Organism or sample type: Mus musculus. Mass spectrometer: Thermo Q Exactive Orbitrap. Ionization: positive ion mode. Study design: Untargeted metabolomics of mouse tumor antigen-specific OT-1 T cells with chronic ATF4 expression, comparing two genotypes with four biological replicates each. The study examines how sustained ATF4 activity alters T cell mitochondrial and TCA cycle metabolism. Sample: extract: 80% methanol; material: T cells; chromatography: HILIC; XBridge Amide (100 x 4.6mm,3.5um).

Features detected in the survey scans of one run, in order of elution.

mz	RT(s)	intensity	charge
118.0823	824	1.2e5	-
146.1604	824	3.8e4	-
85.0760	824	2.4e4	-
132.0838	826	1.1e5	-
240.9247	826	2.7e4	-
234.9175	826	2.6e4	-
135.0802	826	2.6e4	-
180.0766	826	2.5e4	-
132.1188	827	1.1e5	-
94.0651	827	3.8e4	-
257.2333	827	3.2e4	-
132.1083	829	3.8e5	-
118.0917	829	9.0e4	-
132.1129	829	7.5e4	-
118.0932	829	3.8e4	-
310.9121	829	3.1e4	-
82.9449	829	2.9e4	-
216.1222	829	2.5e4	-
248.9121	829	2.3e4	-
271.2377	831	2.6e5	1
136.9399	831	1.7e5	-
159.1683	831	7.1e4	-
396.4134	831	3.1e4	-
290.9096	831	2.5e4	-
242.1747	831	2.3e4	-
118.0822	832	1.2e5	-
188.0917	832	3.6e4	-
213.1131	832	2.8e4	-
229.1181	832	2.4e4	-
159.0764	832	2.4e4	-
148.0869	832	2.3e4	-
104.0529	832	2.3e4	-
166.0927	836	3.0e4	-
191.0812	836	2.5e4	-
138.9384	836	2.4e4	-
146.1707	838	4.5e4	-
136.9140	838	2.7e4	-
286.2484	839	2.9e4	-
247.1663	841	5.4e4	-
202.1800	841	3.7e4	-
96.0637	841	3.1e4	-
119.0833	843	6.3e4	-
132.1070	844	5.7e5	-
118.0906	844	1.4e5	-
257.2221	844	1.2e5	-
527.9566	844	1.0e5	-
549.9381	844	5.2e4	-
166.0932	844	4.3e4	-
112.0757	844	3.2e4	-
144.9819	844	2.8e4	-
505.9738	846	2.4e5	1
501.0179	846	1.6e5	-
133.1070	846	1.4e5	-
132.0840	846	1.2e5	-
521.9474	846	5.7e4	-
146.1707	846	5.3e4	-
565.9102	846	3.6e4	-
543.9293	846	3.5e4	-
118.0716	848	3.2e4	-
252.1088	853	3.4e4	-
183.1239	853	3.0e4	-
170.0923	853	2.9e4	-
348.0698	853	2.9e4	-
165.1385	853	2.6e4	-
88.0757	854	4.3e5	-
226.1547	854	1.3e5	-
139.0970	854	4.6e4	-
173.1647	856	9.5e4	-
251.1500	856	3.7e4	-
217.1544	856	2.9e4	-
134.1059	858	2.8e5	-
198.7107	858	1.2e5	-
342.1805	858	4.2e4	-
228.1704	858	2.6e4	-
308.7904	858	2.6e4	-
175.1188	858	2.4e4	-
132.0969	860	5.0e5	-
136.0616	860	4.8e5	-
162.0758	860	8.3e4	-
73.0842	860	6.4e4	-
166.0933	860	3.6e4	-
210.1234	860	3.3e4	-
262.9066	860	3.2e4	-
135.0802	860	2.9e4	-
193.0972	860	2.4e4	-
132.1195	861	1.2e5	-
393.2853	861	1.1e5	-
184.1079	861	6.3e4	-
211.1075	861	3.4e4	-
159.0917	861	2.8e4	-
60.0446	863	6.3e5	-
229.1544	863	2.0e5	-
431.3867	863	4.2e4	-
124.0758	863	2.4e4	-
525.0008	865	1.0e5	1
562.9921	865	4.6e4	-
180.1016	865	2.8e4	-
191.1178	865	2.5e4	-
118.0827	866	1.2e5	-
132.1151	866	4.7e4	-
132.0977	868	5.6e5	-
132.0970	868	5.2e5	-
118.0820	868	1.2e5	-
132.0846	868	1.0e5	-
166.0820	868	9.5e4	-
567.9614	868	7.3e4	-
561.9524	868	6.0e4	-
231.1125	868	4.6e4	-
166.0788	868	4.4e4	-
586.9924	868	3.4e4	-
589.9426	868	3.2e4	-
166.0520	868	3.0e4	-
152.0816	868	2.5e4	-
128.0707	870	4.4e5	1
541.0240	870	1.9e5	1
545.9801	870	1.9e5	-
212.1027	870	1.5e5	-
245.0951	870	1.4e5	-
146.1603	870	5.0e4	-
583.9353	870	4.6e4	-
605.9160	870	3.1e4	-
203.1582	870	2.3e4	-
147.0764	871	8.5e4	-
176.1392	871	6.3e4	-
231.1429	871	5.7e4	-
208.1078	871	5.5e4	-
215.2228	871	4.2e4	-
165.1134	871	4.2e4	-
200.8938	871	2.7e4	-
121.0687	871	2.5e4	-
201.1232	873	3.8e4	-
230.1859	873	2.7e4	-
165.1385	873	2.6e4	-
132.0792	875	3.4e4	-
172.1078	875	2.6e4	-
139.0972	877	4.9e4	-
166.0932	877	3.8e4	-
137.0648	877	3.3e4	-
192.1016	877	2.8e4	-
153.0650	877	2.6e4	-
148.0869	880	2.8e4	-
238.8622	880	2.6e4	-
133.0791	883	4.2e4	-
74.0964	887	7.0e5	-
151.0616	887	1.0e5	-
132.1425	887	4.6e4	-
168.0766	887	2.6e4	-
140.0704	888	2.6e4	-
132.0965	890	4.5e5	-
211.1914	890	2.8e4	-
272.1502	892	3.4e4	-
231.2177	892	3.0e4	-
132.2616	892	2.5e4	-
133.1070	895	1.6e5	-
118.0826	895	1.3e5	-
120.0928	895	3.4e4	-
202.8858	895	3.2e4	-
132.0759	895	2.5e4	-
146.1710	897	4.9e4	-
83.0628	897	3.1e4	-
262.9066	897	2.7e4	-
196.1442	897	2.3e4	-
118.0820	899	1.1e5	-
132.1282	899	2.9e4	-
193.0970	899	2.6e4	-
132.1195	900	1.1e5	-
139.0971	900	4.5e4	-
133.0990	902	2.1e5	-
144.1492	902	2.4e4	-
190.1183	902	2.4e4	-
85.0760	904	3.3e4	-
242.6416	905	1.5e5	-
484.2759	905	5.4e4	-
200.8937	907	3.0e4	-
201.1596	909	3.0e4	-
217.1543	909	3.0e4	-
124.0758	909	2.5e4	-
136.9140	909	2.3e4	-
118.0897	910	1.2e5	-
134.0709	910	3.6e4	-
186.1235	910	2.8e4	-
118.0949	910	2.5e4	-
83.0628	910	2.4e4	-
80.9931	915	3.5e4	-
228.1704	915	2.3e4	-
132.1130	917	9.9e4	-
138.9383	917	2.5e4	-
132.0967	919	5.0e5	-
161.0919	919	7.3e4	-
146.1590	919	4.5e4	-
166.0933	919	3.7e4	-
238.8622	919	2.6e4	-
133.0314	921	9.6e4	-
132.0848	921	9.6e4	-
117.0658	922	4.1e4	-
132.0907	924	9.0e4	-
121.0686	926	2.6e4	-
156.0419	927	1.3e5	-
132.1228	927	4.5e4	-
213.2072	927	3.6e4	-
